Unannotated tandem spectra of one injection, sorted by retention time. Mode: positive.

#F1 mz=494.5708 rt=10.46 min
175.142:403,246.081:331,259.128:345,356.965:273,361.985:245,365.194:273,408.788:417,420.000:374,429.308:259,453.793:417,467.339:374,472.796:302,489.812:273,490.813:316,492.561:259,492.771:360,492.989:431,494.568:9999

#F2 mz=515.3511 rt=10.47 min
89.065:557,117.090:742,124.930:455,145.990:438,170.052:641,183.045:455,283.251:388,302.884:506,377.202:573,381.423:573,387.248:371,395.229:421,411.118:691,472.014:421,496.403:405,513.345:1113,513.400:539,515.352:9999

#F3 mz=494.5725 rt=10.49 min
80.947:781,89.059:407,141.163:492,144.078:526,187.040:441,193.048:560,231.144:577,234.898:577,341.926:509,381.343:509,425.223:611,437.232:509,453.332:475,473.310:458,478.840:577,489.808:560,492.237:594,494.566:9999

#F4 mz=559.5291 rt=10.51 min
87.043:5658,88.045:6034,127.134:5658,150.014:5092,166.095:4902,267.062:6034,270.990:5282,285.189:5092,299.152:6790,319.109:5282,371.167:4902,421.221:9243,503.298:7546,515.335:7546,530.289:7165,556.351:5848,556.550:7731,557.389:9999

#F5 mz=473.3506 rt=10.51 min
89.060:601,98.986:356,217.125:307,226.952:294,304.983:356,363.206:294,366.958:405,369.777:270,399.242:429,403.210:417,427.271:270,428.276:282,429.139:270,432.959:294,470.435:319,471.259:319,471.329:7114,473.346:9999

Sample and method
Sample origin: Homo sapiens
Instrument: maXis
Study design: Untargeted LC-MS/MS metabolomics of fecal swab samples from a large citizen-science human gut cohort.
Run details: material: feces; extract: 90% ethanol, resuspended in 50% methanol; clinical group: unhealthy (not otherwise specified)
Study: AmericanGut3K dataset
Keywords: Fecal
Accession: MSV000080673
